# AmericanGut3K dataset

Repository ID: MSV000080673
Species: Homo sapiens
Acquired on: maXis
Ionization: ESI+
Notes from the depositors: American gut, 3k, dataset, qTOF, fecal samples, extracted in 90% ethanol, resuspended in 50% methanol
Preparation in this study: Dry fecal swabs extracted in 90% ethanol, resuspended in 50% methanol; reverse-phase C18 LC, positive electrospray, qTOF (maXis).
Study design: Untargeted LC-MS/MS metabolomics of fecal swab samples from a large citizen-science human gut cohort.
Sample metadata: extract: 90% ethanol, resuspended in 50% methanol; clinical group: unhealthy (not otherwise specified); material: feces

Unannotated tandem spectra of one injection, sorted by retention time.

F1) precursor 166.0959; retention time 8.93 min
"ProductMz","I"
"84.0444","10"
"124.0864","87"
"125.0700","3"
"142.9645","4"
"148.0816","5"
"166.0962","100"

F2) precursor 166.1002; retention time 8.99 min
"ProductMz","I"
"102.0587","6"
"124.0861","100"
"125.1021","10"
"148.0867","4"
"149.0805","7"

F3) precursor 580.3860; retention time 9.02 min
"ProductMz","I"
"117.0897","29"
"157.1047","11"
"157.1243","10"
"175.1290","10"
"186.1238","24"
"227.1946","10"
"244.1643","24"
"247.8192","10"
"273.1944","9"
"282.2758","10"
"283.2831","10"
"310.3040","10"
"324.2854","17"
"332.2463","9"
"345.1454","9"
"389.2473","12"
"545.3707","10"
"580.3881","100"

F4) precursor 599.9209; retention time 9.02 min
"ProductMz","I"
"83.0835","30"
"87.0448","100"
"89.0553","26"
"99.0774","33"
"115.1095","26"
"133.0808","35"
"167.0968","32"
"186.1194","44"
"209.9795","34"
"227.1999","71"
"232.9997","33"
"252.8934","41"
"255.2416","33"
"353.3152","28"
"399.2220","30"
"596.4181","50"
"596.8898","24"
"597.3364","25"

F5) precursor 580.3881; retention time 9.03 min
"ProductMz","I"
"117.0892","10"
"168.1801","8"
"224.1270","9"
"227.1944","9"
"228.2039","12"
"228.8156","21"
"233.1754","15"
"255.1576","9"
"273.1884","10"
"282.2778","24"
"324.2937","15"
"395.0579","9"
"399.2564","10"
"412.1969","8"
"496.3269","11"
"565.3062","9"
"577.3963","12"
"580.3926","100"

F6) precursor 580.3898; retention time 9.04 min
"ProductMz","I"
"76.0795","5"
"147.0760","5"
"186.1212","4"
"227.1957","6"
"244.1661","4"
"255.2313","13"
"282.2730","13"
"297.2987","4"
"302.7091","5"
"324.2918","5"
"389.2406","5"
"390.2665","4"
"409.2758","7"
"535.5003","5"
"574.8855","4"
"577.3960","6"
"577.9158","6"
"580.3885","100"

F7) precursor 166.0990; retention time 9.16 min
"ProductMz","I"
"84.0441","2"
"84.0622","3"
"109.0984","2"
"123.0928","4"
"124.0530","4"
"124.0863","61"
"125.0704","4"
"125.0938","2"
"126.0662","3"
"136.0850","2"
"148.0877","6"
"149.0887","2"
"150.0661","4"
"166.0962","100"

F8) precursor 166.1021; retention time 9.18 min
"ProductMz","I"
"80.9476","4"
"84.0443","4"
"84.0645","4"
"105.0691","4"
"124.0864","100"
"125.0816","6"
"125.9526","2"
"139.0845","3"

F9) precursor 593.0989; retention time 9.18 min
"ProductMz","I"
"81.0296","14"
"99.0781","11"
"117.0893","100"
"175.1361","31"
"186.1246","26"
"194.1498","11"
"196.1416","15"
"215.1434","11"
"233.1758","22"
"291.2235","17"
"309.3251","11"
"310.3058","26"
"311.3086","11"
"327.3357","16"
"590.0646","14"
"590.4016","12"
"590.4836","12"
"590.5542","16"

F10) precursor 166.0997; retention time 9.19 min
"ProductMz","I"
"83.0587","7"
"120.0806","2"
"124.0493","3"
"124.0867","64"
"125.0557","3"
"127.0502","2"
"138.0892","3"
"148.0605","3"
"148.0899","9"
"149.0841","2"
"150.0709","3"
"166.0957","100"

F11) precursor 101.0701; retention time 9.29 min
"ProductMz","I"
"100.0759","14"
"101.0701","100"

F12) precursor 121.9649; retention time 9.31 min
"ProductMz","I"
"121.0513","9"
"121.9672","100"
"122.0698","18"
"122.0964","7"

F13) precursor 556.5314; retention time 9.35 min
"ProductMz","I"
"88.0482","15"
"124.0855","59"
"140.0717","20"
"190.8970","17"
"203.1261","17"
"252.2650","14"
"270.2816","15"
"284.2944","37"
"371.0924","18"
"509.4635","18"
"514.9925","19"
"538.5254","67"
"539.5182","23"
"553.3574","23"
"553.9566","17"
"554.3811","43"
"554.4272","43"
"556.5359","100"

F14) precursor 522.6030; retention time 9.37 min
"ProductMz","I"
"81.0335","3"
"98.9830","3"
"101.0622","2"
"177.1081","2"
"182.9949","2"
"190.9024","11"
"208.9108","4"
"292.1228","2"
"320.2374","2"
"323.7867","2"
"343.1946","2"
"344.6712","3"
"354.9433","2"
"465.2370","3"
"476.4713","2"
"494.9737","2"
"520.5734","6"
"522.5983","100"

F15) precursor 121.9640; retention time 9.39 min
"ProductMz","I"
"103.9577","9"
"121.9658","100"

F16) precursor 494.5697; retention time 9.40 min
"ProductMz","I"
"98.9854","10"
"126.1432","4"
"135.0782","6"
"159.1195","3"
"253.8036","3"
"267.1726","8"
"318.8016","4"
"327.1345","4"
"337.7986","3"
"435.3600","3"
"436.3693","3"
"438.2040","3"
"453.3263","4"
"491.5280","3"
"492.2768","3"
"492.3632","3"
"492.5539","4"
"494.5637","100"

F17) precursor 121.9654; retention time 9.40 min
"ProductMz","I"
"82.0653","13"
"100.9518","8"
"108.9486","6"
"121.9665","100"

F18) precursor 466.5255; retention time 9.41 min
"ProductMz","I"
"138.1358","59"
"178.9732","54"
"181.9447","46"
"187.0369","56"
"246.8299","100"
"266.2406","51"
"282.7853","71"
"283.1759","68"
"284.8153","54"
"297.1281","73"
"301.1795","66"
"359.0167","71"
"386.9555","46"
"387.1993","54"
"425.8252","56"
"448.9766","46"
"463.3263","66"
"464.4106","88"

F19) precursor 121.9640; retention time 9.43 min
"ProductMz","I"
"82.0646","3"
"121.9649","100"

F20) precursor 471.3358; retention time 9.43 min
"ProductMz","I"
"133.1011","29"
"199.1304","36"
"234.9655","29"
"260.9482","36"
"267.0247","53"
"300.9977","31"
"307.0686","49"
"311.0225","61"
"353.1610","76"
"468.5439","100"
"469.1996","47"
"469.3669","59"
"469.4035","36"
"469.5441","41"

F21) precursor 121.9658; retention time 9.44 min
"ProductMz","I"
"121.0606","5"
"121.9660","100"
"122.0685","3"

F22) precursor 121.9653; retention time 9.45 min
"ProductMz","I"
"103.9565","2"
"121.9658","100"

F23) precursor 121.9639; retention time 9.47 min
"ProductMz","I"
"105.0724","5"
"105.9519","4"
"121.9651","100"

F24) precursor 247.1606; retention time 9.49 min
"ProductMz","I"
"107.9677","14"
"124.0864","100"
"125.0860","13"
"175.0805","6"
"206.1354","7"
"217.0992","9"
"247.1599","20"

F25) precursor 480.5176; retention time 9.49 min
"ProductMz","I"
"117.0976","6"
"124.9379","10"
"165.0083","5"
"189.0308","4"
"193.7867","6"
"203.0779","5"
"228.1576","9"
"229.2404","6"
"237.0721","6"
"253.2614","4"
"256.2600","4"
"257.2763","7"
"299.0621","5"
"313.0813","6"
"429.4006","6"
"465.3658","5"
"478.4968","6"
"480.5184","100"

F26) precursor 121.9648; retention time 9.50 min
"ProductMz","I"
"121.0752","4"
"121.9651","100"
"122.0687","8"
"122.0975","3"

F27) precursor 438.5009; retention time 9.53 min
"ProductMz","I"
"87.0422","2"
"98.9846","46"
"177.1607","3"
"180.8626","2"
"199.0179","2"
"203.1264","3"
"211.0505","3"
"242.2753","3"
"255.1854","2"
"270.3155","6"
"319.1721","3"
"319.2034","2"
"325.2179","3"
"373.2145","2"
"377.2300","2"
"405.2022","3"
"436.2055","3"
"438.5029","100"

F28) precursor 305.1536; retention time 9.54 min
"ProductMz","I"
"91.0542","54"
"212.2329","100"
"263.1230","34"
"303.1213","34"
"303.1526","49"

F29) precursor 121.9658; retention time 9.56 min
"ProductMz","I"
"82.0654","5"
"121.9651","100"

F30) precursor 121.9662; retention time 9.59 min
"ProductMz","I"
"94.0760","2"
"121.9653","100"

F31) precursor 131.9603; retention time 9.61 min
"ProductMz","I"
"86.0612","7"
"86.0983","25"
"121.9659","100"
"122.9664","8"
"131.9574","12"

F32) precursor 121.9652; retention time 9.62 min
"ProductMz","I"
"81.9519","1"
"121.9652","100"

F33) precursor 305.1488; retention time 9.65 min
"ProductMz","I"
"82.9441","29"
"128.1395","48"
"151.0164","24"
"155.9625","20"
"165.0666","30"
"168.0405","37"
"169.0178","28"
"198.0236","34"
"235.1147","24"
"262.1553","28"
"303.1349","100"

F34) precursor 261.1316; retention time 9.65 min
"ProductMz","I"
"148.0865","8"
"165.0925","11"
"166.0950","13"
"245.1458","7"
"261.1304","100"

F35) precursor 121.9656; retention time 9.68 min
"ProductMz","I"
"90.9324","2"
"98.9480","4"
"103.9519","3"
"121.9641","100"

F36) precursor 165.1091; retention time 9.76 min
"ProductMz","I"
"82.0683","7"
"83.0603","5"
"84.0406","6"
"123.0920","10"
"123.9138","6"
"124.0853","100"
"125.0707","5"
"148.0918","9"
"151.0952","5"
"165.1118","90"

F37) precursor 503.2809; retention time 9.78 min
"ProductMz","I"
"80.9466","7"
"126.0100","7"
"176.1506","8"
"177.0834","6"
"184.8870","6"
"253.1412","8"
"253.8748","10"
"400.2274","7"
"418.0517","11"
"422.9566","5"
"457.2826","12"
"501.1930","8"
"501.3264","33"
"501.3685","17"
"503.2813","100"

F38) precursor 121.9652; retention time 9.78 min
"ProductMz","I"
"108.9456","3"
"121.9655","100"

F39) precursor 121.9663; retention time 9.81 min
"ProductMz","I"
"82.0630","4"
"121.9651","100"

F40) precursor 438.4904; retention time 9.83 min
"ProductMz","I"
"98.9856","100"
"116.9899","17"
"133.0865","17"
"158.9618","27"
"211.0526","32"
"259.0572","19"
"262.1656","20"
"268.9623","17"
"270.3260","24"
"272.0829","17"
"319.1482","22"
"369.1125","25"
"371.1558","21"
"377.2799","20"
"380.2293","27"
"401.0042","23"
"436.2329","24"
"436.9771","25"

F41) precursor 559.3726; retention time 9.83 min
"ProductMz","I"
"90.9795","54"
"124.0877","74"
"140.0475","43"
"158.9584","31"
"170.0313","34"
"223.1488","45"
"224.0587","31"
"255.2253","30"
"321.0500","43"
"325.1504","49"
"352.7848","34"
"375.1795","31"
"415.3211","30"
"425.8354","36"
"465.2668","32"
"515.3187","100"
"522.5619","28"
"556.3591","30"

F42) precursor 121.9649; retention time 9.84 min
"ProductMz","I"
"103.9533","1"
"105.0444","1"
"121.9654","100"

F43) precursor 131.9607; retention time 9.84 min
"ProductMz","I"
"86.0950","4"
"87.0998","3"
"103.9561","4"
"121.8901","4"
"121.9653","100"
"122.9756","8"
"131.9595","11"

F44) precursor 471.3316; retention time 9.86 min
"ProductMz","I"
"147.1194","68"
"155.9644","63"
"163.1437","68"
"263.1795","44"
"271.3316","90"
"278.2554","56"
"327.0199","61"
"333.2057","41"
"347.2506","41"
"400.9933","49"
"411.3109","56"
"468.5185","51"
"469.2172","54"
"469.3514","39"
"469.3834","100"

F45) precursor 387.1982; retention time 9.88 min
"ProductMz","I"
"80.9460","12"
"82.9428","7"
"189.0543","6"
"198.9783","5"
"211.1182","9"
"216.9216","6"
"218.9194","8"
"261.1854","8"
"341.1924","20"
"385.1293","6"
"385.2486","25"
"385.2909","39"
"385.3438","8"
"387.1960","100"

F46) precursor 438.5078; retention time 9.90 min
"ProductMz","I"
"87.0426","4"
"95.0863","3"
"98.9834","8"
"107.0822","4"
"116.9945","5"
"144.9788","3"
"158.9690","5"
"200.8615","3"
"228.2007","3"
"233.0250","3"
"313.1055","3"
"317.2537","3"
"328.2423","5"
"331.0000","3"
"351.1998","3"
"401.1182","3"
"436.9704","4"
"438.5024","100"

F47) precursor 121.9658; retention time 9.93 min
"ProductMz","I"
"100.9468","2"
"103.9638","2"
"117.9187","3"
"121.9655","100"

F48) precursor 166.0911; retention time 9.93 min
"ProductMz","I"
"80.9456","5"
"83.0607","5"
"84.0608","7"
"94.0433","4"
"107.0592","5"
"112.0633","6"
"123.1045","5"
"124.0560","4"
"124.0864","100"
"125.0740","20"
"147.0887","4"
"148.0867","13"

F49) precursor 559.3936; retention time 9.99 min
"ProductMz","I"
"87.0436","67"
"126.0652","79"
"144.1149","69"
"145.1080","79"
"158.9622","83"
"168.0489","90"
"203.1205","64"
"318.8413","71"
"319.0515","76"
"348.3414","64"
"358.9794","81"
"418.9917","62"
"428.2632","81"
"475.2760","57"
"496.9768","86"
"515.3299","100"
"518.9287","79"
"556.5290","88"

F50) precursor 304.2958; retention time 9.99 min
"ProductMz","I"
"78.9760","8"
"80.0486","9"
"91.0564","8"
"125.0818","8"
"138.9796","8"
"147.0115","8"
"160.1110","7"
"167.0465","7"
"168.0394","20"
"170.0284","9"
"176.1228","10"
"190.0199","11"
"212.2332","8"
"213.2530","11"
"239.1799","8"
"258.0114","16"
"260.1384","5"
"304.2982","100"

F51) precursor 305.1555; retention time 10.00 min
"ProductMz","I"
"125.1093","6"
"128.8490","6"
"136.0842","6"
"155.9615","8"
"168.9184","4"
"190.0200","20"
"212.2356","13"
"213.1947","5"
"213.2385","5"
"219.1741","9"
"222.9730","6"
"251.8571","5"
"258.0053","8"
"303.1393","13"
"303.1715","5"
"305.1565","100"

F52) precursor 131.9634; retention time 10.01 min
"ProductMz","I"
"85.0828","7"
"86.0942","12"
"121.9650","100"
"123.9635","11"

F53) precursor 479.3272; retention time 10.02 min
"ProductMz","I"
"90.9766","5"
"101.0740","4"
"169.0028","4"
"235.9527","4"
"267.1683","4"
"283.1683","5"
"284.3289","4"
"308.9246","5"
"311.1428","4"
"312.0235","3"
"334.9763","4"
"341.2616","3"
"356.9327","4"
"414.9185","3"
"432.3533","4"
"460.4964","3"
"476.9908","3"
"479.3236","100"

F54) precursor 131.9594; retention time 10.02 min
"ProductMz","I"
"86.0960","12"
"109.5106","5"
"121.9651","100"
"131.9593","16"

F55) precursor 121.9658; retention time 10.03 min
"ProductMz","I"
"80.9474","1"
"82.0646","1"
"103.9552","2"
"121.9657","100"

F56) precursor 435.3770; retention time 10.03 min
"ProductMz","I"
"81.0715","5"
"98.9841","100"
"113.1245","6"
"127.1455","5"
"145.9387","4"
"212.2393","6"
"227.1965","6"
"232.9796","7"
"233.0310","4"
"267.1747","7"
"364.9752","5"
"381.1522","5"
"388.8405","4"
"421.3233","8"
"421.3565","6"

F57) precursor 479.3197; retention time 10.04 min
"ProductMz","I"
"87.0446","6"
"98.9847","8"
"132.1034","6"
"141.0617","7"
"211.1467","7"
"213.0866","6"
"226.9433","4"
"228.2673","5"
"244.0234","4"
"293.8295","6"
"311.1478","12"
"311.1752","7"
"415.1308","11"
"425.1454","5"
"433.2059","6"
"455.0580","8"
"476.3006","6"
"479.3266","100"

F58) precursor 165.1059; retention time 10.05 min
"ProductMz","I"
"83.0599","14"
"84.0461","14"
"121.0765","5"
"121.1022","5"
"123.0627","8"
"124.0873","100"
"125.0924","9"
"139.0977","7"
"148.0883","27"
"149.0889","7"

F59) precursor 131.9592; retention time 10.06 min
"ProductMz","I"
"86.0967","5"
"98.9486","7"
"121.9656","100"
"122.9687","9"
"130.1575","10"
"131.9595","12"

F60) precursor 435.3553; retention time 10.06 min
"ProductMz","I"
"80.9749","5"
"85.0988","4"
"90.9789","5"
"98.9841","100"
"116.9899","7"
"177.1640","4"
"184.8845","5"
"185.8853","4"
"196.1104","5"
"205.0449","7"
"233.0198","4"
"267.1747","5"
"288.0499","5"
"288.2618","4"
"300.9982","5"
"354.9735","7"
"433.0056","4"
"433.3846","6"

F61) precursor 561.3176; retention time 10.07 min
"ProductMz","I"
"224.9733","7"
"282.2773","10"
"310.3145","21"
"319.9756","9"
"320.8658","8"
"351.2576","7"
"381.0436","9"
"457.2823","10"
"515.3067","12"
"516.3015","9"
"519.2591","7"
"557.5521","8"
"558.2656","8"
"558.4666","11"
"559.2978","8"
"559.3781","97"
"559.5232","71"
"561.3238","100"

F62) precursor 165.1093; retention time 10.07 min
"ProductMz","I"
"83.0597","11"
"123.0135","7"
"124.0867","100"
"125.0690","10"
"148.0866","28"
"163.1024","9"
"165.1115","79"

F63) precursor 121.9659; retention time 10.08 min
"ProductMz","I"
"82.0633","1"
"121.9656","100"

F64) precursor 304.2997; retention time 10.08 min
"ProductMz","I"
"91.0554","24"
"104.0078","13"
"150.0936","19"
"168.0371","19"
"186.1167","16"
"190.0164","62"
"220.9935","25"
"223.1256","19"
"237.0808","21"
"245.1356","16"
"258.0033","23"
"260.1841","11"
"284.2685","11"
"301.7958","14"
"302.3063","11"
"304.3042","100"

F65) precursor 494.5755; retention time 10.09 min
"ProductMz","I"
"98.9810","46"
"158.9644","100"
"169.0432","25"
"187.0312","53"
"191.8809","20"
"200.9025","19"
"240.2716","23"
"267.1756","23"
"310.2569","23"
"324.1118","27"
"352.8066","24"
"403.2809","19"
"453.3283","34"
"457.2721","34"
"457.3287","21"
"487.8096","19"
"491.5119","27"
"493.0618","19"

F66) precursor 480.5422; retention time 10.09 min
"ProductMz","I"
"101.0666","10"
"111.0370","13"
"119.1604","13"
"148.0490","11"
"175.9541","10"
"177.1107","8"
"198.2122","12"
"214.8453","9"
"215.0482","8"
"243.2733","9"
"299.1764","8"
"311.0074","9"
"311.1341","16"
"343.8725","10"
"369.3512","12"
"423.1978","16"
"477.2810","10"
"480.5462","100"

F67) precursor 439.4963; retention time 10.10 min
"ProductMz","I"
"80.9428","19"
"126.0264","19"
"147.0113","11"
"190.0205","11"
"218.9330","11"
"226.9577","14"
"268.9987","12"
"270.3181","20"
"325.9856","25"
"346.9875","12"
"354.9998","12"
"374.1983","12"
"377.2061","20"
"379.1732","11"
"395.9180","14"
"437.1943","100"
"437.2414","38"
"437.7803","14"

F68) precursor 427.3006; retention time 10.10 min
"ProductMz","I"
"87.9789","6"
"90.9716","22"
"147.0120","6"
"168.0110","8"
"190.8989","6"
"216.1023","6"
"226.9519","7"
"247.2387","7"
"258.9470","8"
"259.8828","6"
"274.9271","6"
"295.0927","8"
"338.3214","6"
"346.0465","7"
"371.2534","6"
"392.9204","6"
"424.9380","6"
"427.3016","100"

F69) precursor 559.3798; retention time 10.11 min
"ProductMz","I"
"81.9955","8"
"154.9903","6"
"158.9285","5"
"169.0380","5"
"230.9853","5"
"264.9698","7"
"324.1111","7"
"364.9637","6"
"388.3353","7"
"393.2162","5"
"491.0490","6"
"516.3188","6"
"518.9906","6"
"519.2548","6"
"557.4273","5"
"557.4944","12"
"557.5804","9"
"559.3790","100"

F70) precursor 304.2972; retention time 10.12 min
"ProductMz","I"
"87.9794","12"
"91.0552","15"
"136.9815","10"
"147.0132","9"
"168.0381","11"
"190.0239","9"
"194.1889","12"
"202.0058","12"
"212.2360","13"
"219.0839","7"
"236.9792","11"
"276.1549","9"
"302.2549","14"
"304.3002","100"

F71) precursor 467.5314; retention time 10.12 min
"ProductMz","I"
"113.1328","6"
"135.1155","7"
"233.0228","6"
"240.2625","10"
"271.2794","9"
"279.8948","9"
"281.2883","8"
"287.1620","7"
"296.9875","5"
"315.2881","6"
"330.9263","8"
"347.2271","8"
"352.8027","8"
"355.2116","11"
"400.9883","7"
"423.2399","6"
"465.5212","7"
"467.5368","100"

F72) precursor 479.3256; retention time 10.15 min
"ProductMz","I"
"90.9768","5"
"98.9827","4"
"116.9929","6"
"149.0986","7"
"158.9652","6"
"170.0337","7"
"195.0065","6"
"200.1992","7"
"202.9730","5"
"216.9201","12"
"226.9525","10"
"269.1040","5"
"346.9845","6"
"435.3562","5"
"436.9771","6"
"476.2966","7"
"479.3234","100"

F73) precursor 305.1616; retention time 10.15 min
"ProductMz","I"
"87.9812","40"
"91.0525","42"
"147.0090","37"
"169.0876","28"
"195.0846","39"
"212.2403","100"
"214.2424","37"
"247.1343","37"
"285.2869","39"
"303.1382","82"

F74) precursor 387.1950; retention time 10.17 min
"ProductMz","I"
"87.0440","8"
"89.0621","7"
"90.9747","11"
"123.0125","6"
"164.0784","6"
"168.0222","7"
"181.0128","6"
"184.8855","7"
"224.9679","6"
"249.1011","4"
"341.1935","13"
"346.9578","5"
"371.2328","6"
"385.2592","36"
"385.2898","20"
"387.1987","100"
